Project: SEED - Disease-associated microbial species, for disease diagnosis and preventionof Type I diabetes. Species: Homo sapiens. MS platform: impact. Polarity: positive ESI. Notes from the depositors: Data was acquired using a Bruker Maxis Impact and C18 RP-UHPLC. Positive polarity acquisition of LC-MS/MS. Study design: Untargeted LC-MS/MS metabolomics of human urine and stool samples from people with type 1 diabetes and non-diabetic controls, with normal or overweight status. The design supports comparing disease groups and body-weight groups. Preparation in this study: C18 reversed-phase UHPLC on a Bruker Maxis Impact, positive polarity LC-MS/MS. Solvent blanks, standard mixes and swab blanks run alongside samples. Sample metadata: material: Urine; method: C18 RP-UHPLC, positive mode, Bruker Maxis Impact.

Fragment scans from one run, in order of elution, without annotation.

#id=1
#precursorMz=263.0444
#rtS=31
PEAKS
84.082=11
87.030=10
100.076=18
120.081=100
121.087=11
127.008=11
130.067=10
130.999=21
136.075=12
149.012=34
152.986=29
158.058=16
160.088=35
162.054=13
166.086=34
167.023=10
170.996=58
171.031=10
173.051=11
173.074=11
179.023=13
189.007=88
200.128=38
207.018=76
216.077=14
217.096=13
234.953=14
261.098=23
$$$$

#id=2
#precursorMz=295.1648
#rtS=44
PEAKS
84.080=62
96.044=31
130.085=86
134.096=7
137.022=10
138.128=14
154.126=8
159.038=9
161.107=14
164.109=9
167.069=7
179.003=17
182.116=9
197.011=21
215.023=31
224.002=8
225.123=18
234.112=8
239.021=13
241.012=11
242.010=17
245.033=7
257.034=8
261.036=8
275.043=9
293.153=12
293.185=20
295.165=100
$$$$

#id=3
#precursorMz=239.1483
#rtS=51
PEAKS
89.058=6
91.055=6
105.033=42
105.070=7
109.074=8
114.056=6
120.080=14
121.027=6
121.077=8
123.043=7
131.001=15
132.079=20
133.085=8
134.093=7
135.088=8
144.031=6
149.013=8
163.075=12
163.122=9
166.086=8
167.024=7
174.984=5
181.049=8
184.968=9
192.099=6
193.133=100
194.139=11
195.148=10
$$$$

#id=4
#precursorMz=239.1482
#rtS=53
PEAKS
89.060=6
91.054=6
93.070=4
95.050=6
105.033=36
108.069=5
109.076=6
120.081=11
130.065=5
131.002=5
132.081=19
133.083=5
134.095=5
146.060=6
149.010=6
163.076=10
163.123=7
164.078=5
174.985=7
179.118=5
181.050=5
184.968=5
192.103=5
193.134=100
194.138=4
195.148=12
$$$$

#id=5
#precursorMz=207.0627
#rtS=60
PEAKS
84.960=13
91.055=13
115.055=25
117.069=13
118.065=84
119.068=11
123.043=12
130.066=19
132.045=71
132.080=33
133.046=9
137.059=12
142.064=13
143.073=39
144.079=36
145.083=9
146.061=92
147.065=9
149.059=11
149.108=19
156.974=20
160.039=17
170.060=18
174.985=45
175.986=10
178.050=100
179.053=11
184.968=28
$$$$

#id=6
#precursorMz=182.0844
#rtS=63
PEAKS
77.037=5
84.961=6
91.053=16
95.050=8
97.967=6
105.034=14
109.065=17
119.052=6
120.954=5
123.044=100
124.045=8
136.076=6
136.112=5
137.060=60
138.062=6
138.961=10
140.960=6
149.014=9
152.954=6
156.973=21
158.969=5
165.052=10
170.962=11
174.983=33
176.981=16
$$$$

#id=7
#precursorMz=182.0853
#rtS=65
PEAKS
79.055=5
81.067=5
91.054=31
95.049=9
97.014=5
107.049=4
109.065=13
113.965=6
114.035=5
119.048=13
123.045=100
124.048=14
130.999=5
131.975=4
134.943=5
136.111=6
137.060=84
138.008=6
146.060=6
149.014=5
155.033=6
158.968=11
170.963=4
174.984=24
176.980=18
$$$$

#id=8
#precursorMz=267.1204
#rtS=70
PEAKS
121.069=5
123.043=8
131.002=16
137.062=8
144.081=10
148.994=9
149.012=16
165.053=6
167.003=8
167.024=10
177.009=10
179.000=6
187.031=5
202.085=5
203.001=21
209.081=5
211.025=6
221.012=54
222.018=7
234.952=6
236.954=6
239.022=100
240.025=9
248.963=5
249.145=6
257.033=74
265.150=9
267.121=19
$$$$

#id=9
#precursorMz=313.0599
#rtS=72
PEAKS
105.032=34
110.071=22
116.071=10
137.059=7
149.016=7
149.060=84
159.063=7
165.055=9
187.030=5
203.002=19
209.035=15
216.123=16
221.013=50
225.038=9
229.034=8
239.022=100
240.027=10
247.054=6
251.016=8
253.032=14
257.033=98
258.033=8
265.028=6
268.201=8
276.908=8
293.027=15
294.919=11
311.148=11
$$$$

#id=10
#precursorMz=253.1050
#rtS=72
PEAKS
105.036=4
110.975=4
123.044=14
137.059=6
139.043=4
156.972=4
165.056=9
167.038=5
174.984=12
185.048=8
187.029=4
193.135=5
197.012=4
198.932=10
203.057=7
209.040=5
211.022=6
216.940=16
223.048=5
229.038=8
234.951=100
235.954=6
236.951=8
239.022=5
$$$$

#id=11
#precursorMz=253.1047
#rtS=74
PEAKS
105.031=6
123.044=7
137.059=11
139.039=8
163.075=5
167.039=6
174.984=14
185.046=6
193.133=6
198.931=13
203.059=11
204.063=4
205.034=5
209.035=6
211.028=7
216.940=18
221.076=5
229.036=11
234.952=100
235.953=10
236.947=9
239.020=4
247.044=5
$$$$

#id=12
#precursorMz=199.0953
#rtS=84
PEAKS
84.080=7
84.960=6
91.053=10
93.069=6
105.030=10
106.989=14
112.990=5
120.951=10
123.047=6
125.003=12
130.999=8
134.096=6
138.960=20
140.957=12
145.019=6
149.014=7
152.948=5
156.974=30
158.970=29
159.967=6
166.065=6
168.968=6
174.982=100
175.980=8
176.980=97
183.034=5
192.982=7
194.991=27
$$$$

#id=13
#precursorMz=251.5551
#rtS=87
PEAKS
105.034=5
110.973=7
120.082=13
121.080=5
123.044=16
128.988=5
139.038=24
146.996=5
151.037=4
160.994=6
162.054=8
165.022=4
165.990=4
174.983=4
181.019=5
183.032=5
184.002=5
191.001=5
197.012=8
198.929=8
202.017=7
215.021=6
216.940=22
227.023=12
234.952=100
235.952=4
245.033=11
249.162=5
$$$$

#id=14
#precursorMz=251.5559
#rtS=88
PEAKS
98.975=6
107.048=7
110.976=10
120.080=9
123.046=10
128.986=8
139.039=35
141.022=5
146.995=7
147.045=6
149.016=5
162.056=7
163.008=6
174.985=9
181.018=5
184.010=5
191.003=5
192.036=5
197.011=5
198.931=5
202.015=8
209.012=11
215.022=5
216.940=19
227.023=13
234.952=100
238.041=8
245.031=11
$$$$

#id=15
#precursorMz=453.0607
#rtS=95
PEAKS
139.039=12
162.055=12
202.019=7
208.060=5
220.028=8
223.095=28
225.111=7
233.078=7
236.022=5
238.038=15
244.058=5
246.004=12
251.089=17
252.026=7
253.107=10
255.121=15
256.050=17
257.064=7
261.064=7
264.017=30
273.022=5
282.029=100
283.031=11
284.031=5
300.042=13
301.044=5
331.172=8
451.124=49
$$$$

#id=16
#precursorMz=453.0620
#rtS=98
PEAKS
162.054=9
202.018=7
208.061=6
220.029=4
223.095=24
233.079=4
237.111=6
238.039=8
245.184=4
246.009=9
251.089=11
252.026=6
253.106=12
255.121=10
256.048=17
257.068=5
264.018=43
265.023=7
273.022=5
282.030=100
283.031=11
300.038=19
331.173=12
371.164=4
451.122=35
453.060=10
$$$$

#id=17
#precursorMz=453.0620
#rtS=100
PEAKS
149.061=5
162.055=13
190.048=5
208.065=5
210.041=6
223.093=16
224.096=5
225.110=5
238.039=14
241.104=5
241.140=5
246.005=11
251.086=7
252.025=5
253.104=9
255.120=7
256.048=22
257.068=6
264.018=44
265.017=6
273.027=5
282.028=100
283.029=17
300.037=9
331.174=9
414.868=6
451.122=46
453.058=8
$$$$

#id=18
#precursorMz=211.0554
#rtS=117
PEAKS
77.037=9
84.960=29
95.049=11
98.974=8
102.970=8
105.034=100
106.036=8
110.975=5
120.982=6
123.043=13
128.987=5
133.015=7
133.980=14
137.025=7
140.050=6
142.985=15
149.060=70
149.106=9
152.036=5
156.976=10
167.070=6
168.038=5
170.965=7
174.984=23
176.982=13
184.966=6
191.063=5
193.133=6
$$$$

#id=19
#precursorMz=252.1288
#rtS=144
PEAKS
98.974=6
107.050=7
108.056=5
110.975=9
128.985=5
131.001=8
149.015=10
149.062=6
153.055=5
156.975=5
163.077=6
167.070=15
174.985=15
181.048=8
191.157=7
192.101=5
193.085=6
198.928=13
208.134=8
214.014=8
216.938=27
219.149=10
227.023=10
234.951=100
235.948=10
237.161=9
245.035=8
252.128=33
$$$$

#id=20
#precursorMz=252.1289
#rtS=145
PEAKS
81.072=5
91.056=8
98.975=9
103.053=6
107.047=9
116.989=5
128.987=4
131.002=5
143.003=5
149.013=5
150.071=6
153.055=6
155.001=5
163.079=9
167.069=11
173.012=5
174.983=11
191.154=8
195.026=5
198.929=13
207.146=5
216.940=28
219.152=16
234.952=100
235.952=9
237.159=8
245.034=9
252.129=33
$$$$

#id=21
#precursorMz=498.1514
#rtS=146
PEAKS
153.055=22
154.062=8
170.057=7
185.081=100
186.085=10
194.057=5
197.082=8
209.082=8
227.091=8
251.126=19
259.066=4
267.118=7
268.071=5
281.102=4
281.134=4
317.084=8
495.148=12
$$$$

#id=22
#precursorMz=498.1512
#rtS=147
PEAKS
115.038=4
133.049=4
153.054=18
154.062=7
170.057=6
185.081=100
186.084=11
197.081=6
209.081=7
227.093=6
251.125=16
259.065=5
267.120=4
268.070=5
317.086=6
403.091=6
495.149=22
496.152=6
$$$$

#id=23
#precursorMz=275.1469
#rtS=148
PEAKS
92.050=6
108.046=10
123.045=4
124.086=12
156.010=6
198.152=6
198.930=10
204.042=7
210.150=13
216.159=8
216.941=18
227.060=5
234.952=100
235.951=13
236.950=8
252.963=33
253.961=4
275.147=57
$$$$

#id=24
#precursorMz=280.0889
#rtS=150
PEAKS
92.049=34
93.054=4
95.060=5
108.044=57
109.047=5
110.060=6
122.071=8
123.078=5
124.087=100
125.089=9
153.055=4
156.012=50
157.014=5
185.080=5
186.033=18
204.044=63
205.046=6
213.114=20
$$$$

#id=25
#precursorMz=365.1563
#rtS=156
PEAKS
305.158=37
306.160=5
363.164=100
365.161=14
$$$$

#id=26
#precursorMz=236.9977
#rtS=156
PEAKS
69.035=5
74.932=18
76.929=5
81.034=10
94.042=7
97.029=10
98.976=12
105.034=14
110.036=9
110.975=100
116.986=17
126.055=11
128.986=66
129.011=12
131.007=9
143.001=6
145.005=14
146.952=7
146.997=47
163.016=5
164.962=10
165.007=13
173.012=4
182.974=6
201.009=5
$$$$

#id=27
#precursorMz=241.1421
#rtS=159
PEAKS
74.931=14
76.928=16
81.034=11
97.028=13
98.975=20
99.044=8
105.035=26
109.031=10
110.975=100
111.034=9
116.987=16
123.080=8
125.060=8
126.055=83
127.039=8
128.986=93
134.997=8
146.951=7
146.997=71
148.949=10
152.071=13
158.998=8
163.076=9
165.009=21
182.996=9
194.120=14
199.066=7
241.142=62
$$$$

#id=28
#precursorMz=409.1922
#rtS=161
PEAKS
136.074=2
230.139=4
233.070=3
307.123=3
313.133=4
323.117=2
323.200=4
325.133=5
331.148=2
343.143=10
347.174=3
361.154=3
391.196=57
392.200=10
393.206=3
407.192=35
409.191=100
$$$$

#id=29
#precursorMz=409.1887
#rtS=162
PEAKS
109.028=3
124.041=4
136.076=3
141.059=2
159.000=2
177.008=2
181.087=2
203.055=2
229.124=2
268.084=6
323.119=3
323.197=3
325.131=2
345.194=2
347.168=2
391.196=43
392.199=8
407.193=26
409.189=100
$$$$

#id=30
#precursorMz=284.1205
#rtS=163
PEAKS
91.054=6
98.980=5
105.034=5
119.087=4
125.058=4
144.066=14
172.061=20
177.024=5
177.139=9
181.050=4
195.034=8
247.145=12
249.159=4
265.142=100
266.147=12
267.147=4
282.141=8
284.122=17
$$$$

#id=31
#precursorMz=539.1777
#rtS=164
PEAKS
265.145=2
279.119=2
281.138=11
282.138=1
283.117=9
283.153=28
284.157=2
419.229=8
420.230=1
437.237=2
439.244=2
539.177=100
$$$$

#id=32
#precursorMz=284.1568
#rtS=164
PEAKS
98.975=4
111.055=6
121.064=4
131.003=4
144.068=5
149.012=4
149.099=6
153.056=5
165.092=6
168.077=6
172.061=12
177.102=5
195.034=4
195.114=11
215.056=4
233.071=8
247.133=4
251.106=7
265.142=100
266.145=20
269.116=10
282.144=9
284.158=30
$$$$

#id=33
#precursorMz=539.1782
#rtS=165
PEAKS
265.143=2
279.122=2
281.139=9
282.142=1
283.154=22
284.160=2
419.227=10
420.233=2
437.237=2
439.243=2
539.178=100
$$$$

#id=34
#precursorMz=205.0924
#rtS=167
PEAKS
56.967=4
98.977=4
100.992=40
113.037=13
117.040=5
119.003=40
126.045=29
133.017=5
135.050=7
137.013=30
139.053=53
143.003=10
145.018=50
148.058=16
151.029=7
161.013=9
161.066=57
163.029=100
179.024=8
181.040=60
183.080=27
187.030=5
189.045=31
205.092=13
$$$$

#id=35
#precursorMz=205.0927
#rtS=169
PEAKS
98.975=5
100.992=38
113.036=10
117.040=4
119.002=39
126.046=23
133.017=5
135.049=7
137.013=21
139.053=39
143.003=13
145.018=52
148.057=12
155.022=5
161.014=8
161.066=46
163.029=100
174.987=8
181.040=53
183.080=23
187.031=5
189.045=30
205.093=9
$$$$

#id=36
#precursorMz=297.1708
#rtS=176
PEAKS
91.056=4
102.093=9
107.050=5
120.081=6
121.067=5
123.046=5
137.061=9
141.068=5
149.062=7
157.021=6
167.079=5
175.030=6
193.041=9
195.035=12
202.108=7
213.046=44
215.021=5
225.098=4
231.057=100
232.060=5
239.020=5
249.068=63
277.035=10
279.165=7
295.046=9
295.118=9
295.155=22
297.170=72
$$$$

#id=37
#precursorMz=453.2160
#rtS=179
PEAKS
299.085=5
393.215=22
451.221=100
453.217=21
$$$$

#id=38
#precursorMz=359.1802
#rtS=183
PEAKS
181.056=7
199.068=30
215.062=6
217.079=86
218.083=7
233.073=11
235.089=100
236.092=6
$$$$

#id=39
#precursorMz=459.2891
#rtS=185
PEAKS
87.046=7
89.061=100
90.065=4
131.072=4
133.088=92
134.093=6
177.115=24
$$$$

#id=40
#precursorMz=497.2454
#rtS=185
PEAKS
249.122=3
437.245=4
495.252=47
497.246=100
$$$$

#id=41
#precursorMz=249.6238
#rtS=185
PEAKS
100.993=26
113.039=6
119.004=25
126.046=17
135.052=4
137.015=17
139.055=27
143.004=5
145.020=37
148.060=17
152.062=5
161.016=7
161.068=55
163.031=81
164.036=5
174.075=9
181.041=54
183.082=28
189.047=37
196.090=7
205.042=6
205.096=29
207.058=100
208.063=9
225.069=17
227.109=36
233.075=48
234.078=7
$$$$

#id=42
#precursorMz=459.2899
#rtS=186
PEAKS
72.083=4
89.062=100
99.047=7
130.091=4
133.089=72
134.090=5
137.063=5
167.073=4
177.115=16
181.053=7
233.084=8
249.121=5
251.132=4
285.118=8
327.127=4
398.207=10
415.233=12
443.222=6
457.215=4
457.255=7
457.317=5
$$$$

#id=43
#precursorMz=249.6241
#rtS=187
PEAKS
91.056=11
93.072=8
100.993=19
103.056=21
107.051=11
119.004=17
120.083=10
130.068=19
139.055=11
141.071=10
143.080=9
145.020=24
158.101=10
159.086=9
161.067=35
163.032=44
174.075=8
181.042=23
183.080=13
184.079=18
186.095=100
187.097=13
189.049=18
191.087=12
207.060=60
227.109=17
233.074=20
234.956=9
$$$$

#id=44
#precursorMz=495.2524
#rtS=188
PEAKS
86.099=2
151.042=4
173.132=3
181.052=1
185.085=1
201.127=1
251.131=2
257.095=3
265.111=2
265.144=1
267.162=5
281.140=1
295.172=1
437.245=19
438.247=4
493.276=1
493.311=3
495.252=100
$$$$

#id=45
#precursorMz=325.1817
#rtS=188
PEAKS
124.078=9
136.078=36
164.074=100
165.077=8
182.085=14
323.153=9
$$$$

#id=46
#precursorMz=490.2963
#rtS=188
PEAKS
89.062=15
103.040=24
133.089=30
147.066=13
181.056=12
185.083=20
186.095=13
233.080=17
235.112=12
247.100=39
251.132=20
257.096=91
261.108=28
265.111=48
265.149=24
267.162=100
268.165=12
279.125=16
281.142=95
291.127=22
293.145=16
295.156=13
423.267=13
435.230=34
437.245=20
449.320=11
487.223=46
488.232=17
$$$$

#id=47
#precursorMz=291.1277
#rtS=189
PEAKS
100.995=6
126.047=11
135.051=7
139.055=35
145.019=15
147.051=7
148.059=11
151.043=7
152.063=11
160.062=8
161.068=39
163.032=26
166.060=7
181.044=13
183.080=8
189.050=10
197.015=6
207.059=29
215.069=8
225.091=10
233.075=16
247.108=19
248.112=27
251.087=23
261.106=8
269.120=35
277.101=13
291.129=100
$$$$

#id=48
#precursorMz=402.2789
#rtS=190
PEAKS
89.061=46
103.077=84
123.046=9
130.089=8
131.001=10
133.090=39
134.098=9
147.049=13
147.104=19
149.016=8
149.063=9
151.046=8
161.065=13
177.114=17
203.075=8
220.034=21
238.044=44
243.091=8
249.124=13
256.054=100
261.107=12
271.138=39
274.066=8
285.070=11
345.124=9
363.132=17
400.211=10
400.246=15
$$$$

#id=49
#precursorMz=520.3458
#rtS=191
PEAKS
87.046=5
89.062=67
133.089=100
134.092=7
177.117=40
221.144=6
271.137=4
503.319=17
504.323=4
$$$$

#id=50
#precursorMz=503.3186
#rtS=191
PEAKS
87.046=6
89.062=91
90.066=5
133.089=100
134.093=9
177.117=29
$$$$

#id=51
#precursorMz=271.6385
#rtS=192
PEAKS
100.993=16
119.004=17
126.047=13
137.016=12
139.055=23
145.020=40
148.061=10
152.064=7
161.069=66
163.032=70
174.077=17
181.042=48
183.082=31
189.049=43
193.070=6
196.091=15
205.041=6
205.096=22
207.059=100
208.063=8
218.104=7
225.070=22
227.110=31
233.076=67
234.080=7
249.123=60
251.087=99
252.088=7
$$$$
